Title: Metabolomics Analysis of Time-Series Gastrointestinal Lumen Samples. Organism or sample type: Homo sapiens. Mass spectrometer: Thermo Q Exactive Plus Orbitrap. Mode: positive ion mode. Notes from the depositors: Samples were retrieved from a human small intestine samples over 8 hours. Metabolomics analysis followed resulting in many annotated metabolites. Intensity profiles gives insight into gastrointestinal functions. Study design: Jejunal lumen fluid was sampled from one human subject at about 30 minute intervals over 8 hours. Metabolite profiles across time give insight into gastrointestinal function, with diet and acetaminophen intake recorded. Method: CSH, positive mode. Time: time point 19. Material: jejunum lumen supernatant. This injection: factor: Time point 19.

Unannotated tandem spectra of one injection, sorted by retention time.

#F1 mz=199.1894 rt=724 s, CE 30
"Mass","I %"
"199.1895","100"
"74.0966","1"
"83.0858","1"

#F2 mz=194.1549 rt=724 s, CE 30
"Mass","I %"
"194.1548","100"
"98.0603","1"

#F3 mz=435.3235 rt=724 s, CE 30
"Mass","I %"
"200.9677","100"
"98.8992","88"
"148.3004","71"
"81.5029","70"

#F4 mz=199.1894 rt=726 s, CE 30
"Mass","I %"
"199.1895","100"
"74.0966","1"
"83.0858","1"
"111.1172","1"
"80.9484","1"

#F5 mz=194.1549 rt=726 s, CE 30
"Mass","I %"
"194.1547","100"
"98.0603","1"

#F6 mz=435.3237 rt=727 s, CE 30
"Mass","I %"
"200.9704","100"
"304.9554","56"
"104.0754","54"

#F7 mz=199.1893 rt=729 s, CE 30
"Mass","I %"
"199.1895","100"
"74.0969","1"
"83.0857","1"
"111.1170","1"

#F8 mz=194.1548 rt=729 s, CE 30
"Mass","I %"
"194.1547","100"
"98.0603","1"

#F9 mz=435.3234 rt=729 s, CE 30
"Mass","I %"
"96.6497","100"
"176.7641","93"
"309.9889","86"
"175.6161","79"
"188.9782","79"
"71.4386","73"

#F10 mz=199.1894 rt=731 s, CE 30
"Mass","I %"
"199.1895","100"
"74.0966","1"
"83.0856","1"
"111.1172","1"

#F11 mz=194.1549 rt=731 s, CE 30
"Mass","I %"
"194.1548","100"
"98.0604","1"

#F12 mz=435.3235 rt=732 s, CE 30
"Mass","I %"
"244.3908","100"
"200.9776","94"
"138.4370","92"
"185.1333","91"
"216.6325","82"
"72.4067","77"

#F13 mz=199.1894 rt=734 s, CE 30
"Mass","I %"
"199.1895","100"
"74.0967","1"
"83.0857","1"

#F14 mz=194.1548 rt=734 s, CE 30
"Mass","I %"
"194.1547","100"
"194.1216","2"
"194.0105","1"
"194.1951","1"
"194.0997","1"
"194.1135","1"

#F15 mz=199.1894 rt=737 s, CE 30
"Mass","I %"
"199.1895","100"
"74.0967","1"
"80.9482","1"
"111.1166","1"

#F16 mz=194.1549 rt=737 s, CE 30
"Mass","I %"
"194.1548","100"
"98.0602","1"

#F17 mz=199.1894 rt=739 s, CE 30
"Mass","I %"
"199.1895","100"
"74.0967","1"
"111.1171","1"
"100.0759","1"
"80.9481","1"

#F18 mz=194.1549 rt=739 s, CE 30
"Mass","I %"
"194.1548","100"
"98.0604","1"

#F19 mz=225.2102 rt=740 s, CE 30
"Mass","I %"
"102.1281","100"
"88.1124","16"
"100.1124","4"

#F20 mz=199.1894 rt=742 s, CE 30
"Mass","I %"
"199.1895","100"
"74.0967","1"
"83.0857","1"
"80.9481","1"

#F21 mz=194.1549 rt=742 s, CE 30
"Mass","I %"
"194.1548","100"
"98.0604","1"

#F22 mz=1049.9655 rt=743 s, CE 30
"Mass","I %"
"1049.9651","100"
"637.6288","11"
"681.6190","8"
"95.0863","1"
"147.1181","1"

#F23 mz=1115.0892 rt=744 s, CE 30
"Mass","I %"
"88.1124","100"
"71.0858","2"

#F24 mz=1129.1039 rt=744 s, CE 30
"Mass","I %"
"102.1282","100"
"85.1015","6"

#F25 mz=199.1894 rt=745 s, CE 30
"Mass","I %"
"199.1895","100"
"74.0967","1"
"111.1171","1"

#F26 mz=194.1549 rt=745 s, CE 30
"Mass","I %"
"194.1548","100"
"194.1969","1"

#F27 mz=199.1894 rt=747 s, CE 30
"Mass","I %"
"199.1895","100"
"74.0965","1"

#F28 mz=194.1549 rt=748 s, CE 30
"Mass","I %"
"194.1547","100"
"98.0603","1"

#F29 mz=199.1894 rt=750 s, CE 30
"Mass","I %"
"199.1895","100"
"74.0967","1"
"83.0857","1"
"111.1171","1"

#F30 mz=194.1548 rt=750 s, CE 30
"Mass","I %"
"194.1547","100"
"98.0604","1"

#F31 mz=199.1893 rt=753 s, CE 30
"Mass","I %"
"199.1894","100"
"74.0967","1"
"111.1173","1"

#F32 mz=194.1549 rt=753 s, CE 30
"Mass","I %"
"194.1547","100"
"98.0604","1"

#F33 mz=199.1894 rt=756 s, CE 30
"Mass","I %"
"199.1895","100"
"74.0967","1"

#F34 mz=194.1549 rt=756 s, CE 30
"Mass","I %"
"194.1548","100"
"98.0602","1"

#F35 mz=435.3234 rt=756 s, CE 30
"Mass","I %"
"92.0598","100"
"278.9634","97"
"299.2324","96"
"157.0511","92"

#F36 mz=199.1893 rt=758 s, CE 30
"Mass","I %"
"199.1895","100"
"74.0965","1"
"83.0858","1"
"84.0893","1"
"100.0757","1"

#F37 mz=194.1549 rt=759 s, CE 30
"Mass","I %"
"194.1548","100"
"98.0603","1"

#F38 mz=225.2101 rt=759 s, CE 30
"Mass","I %"
"102.1281","100"
"88.1124","17"
"100.1125","3"

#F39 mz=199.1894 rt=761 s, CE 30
"Mass","I %"
"199.1895","100"
"196.5518","2"

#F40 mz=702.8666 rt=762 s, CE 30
"Mass","I %"
"226.9524","100"
"158.9648","46"
"90.9770","36"
"362.9276","26"
"430.9160","12"
"294.9407","7"

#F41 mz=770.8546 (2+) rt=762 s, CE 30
"Mass","I %"
"226.9523","100"
"362.9276","32"
"158.9648","31"
"430.9151","30"
"90.9770","20"
"498.9043","7"
"294.9396","4"
"566.8922","2"

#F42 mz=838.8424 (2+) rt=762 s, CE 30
"Mass","I %"
"226.9524","100"
"430.9151","36"
"362.9282","29"
"158.9649","20"
"90.9769","14"
"498.9004","10"
"294.9396","7"
"566.8890","6"

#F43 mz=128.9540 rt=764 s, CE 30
"Mass","I %"
"128.9540","100"
"90.9415","3"

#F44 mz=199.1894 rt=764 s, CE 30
"Mass","I %"
"199.1895","100"
"74.0967","1"
"83.0859","1"

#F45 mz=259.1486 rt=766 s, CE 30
"Mass","I %"
"202.5441","100"
"158.2374","100"
"88.1541","95"
"73.4950","91"
"193.6051","86"
"70.3135","84"

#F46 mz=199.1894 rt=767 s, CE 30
"Mass","I %"
"199.1896","100"
"74.0967","1"
"100.0758","1"

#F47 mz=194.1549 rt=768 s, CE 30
"Mass","I %"
"194.1548","100"
"135.0446","6"

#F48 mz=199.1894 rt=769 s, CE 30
"Mass","I %"
"199.1896","100"
"74.0967","1"
"83.0861","1"

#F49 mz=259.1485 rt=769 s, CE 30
"Mass","I %"
"79.8737","100"
"116.0669","99"
"166.1046","88"
"78.9956","82"

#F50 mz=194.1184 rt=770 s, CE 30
"Mass","I %"
"194.1203","100"
"135.0445","35"
"98.0602","5"

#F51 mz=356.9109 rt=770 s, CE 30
"Mass","I %"
"90.9770","100"
"220.9354","87"
"288.9222","36"
"224.8575","3"
"87.8632","3"

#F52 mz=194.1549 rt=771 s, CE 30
"Mass","I %"
"194.1547","100"
"135.0445","7"
"98.0602","1"

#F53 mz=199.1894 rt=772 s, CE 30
"Mass","I %"
"199.1896","100"
"74.0968","1"
"84.0893","1"
"100.0761","1"

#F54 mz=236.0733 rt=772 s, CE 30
"Mass","I %"
"219.0488","100"
"104.0710","34"
"141.0012","27"
"199.8159","19"
"236.0718","12"
"183.8654","4"

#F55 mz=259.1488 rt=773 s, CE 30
"Mass","I %"
"201.5386","100"
"139.3417","63"
"118.4374","63"
"118.4668","63"
"75.4875","63"

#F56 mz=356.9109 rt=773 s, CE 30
"Mass","I %"
"90.9770","100"
"220.9354","77"
"288.9229","35"
"201.0642","4"
"350.2485","3"
"322.7690","3"
"93.0331","3"
"296.1813","3"

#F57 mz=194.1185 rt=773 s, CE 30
"Mass","I %"
"194.1203","100"
"135.0446","42"
"98.0604","7"

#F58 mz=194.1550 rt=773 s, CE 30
"Mass","I %"
"194.1547","100"
"135.0446","6"

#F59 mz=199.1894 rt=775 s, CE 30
"Mass","I %"
"199.1895","100"
"74.0967","1"

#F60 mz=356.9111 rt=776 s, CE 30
"Mass","I %"
"90.9770","100"
"220.9353","90"
"288.9241","44"
"199.8167","8"
"92.0143","3"
"189.1206","3"
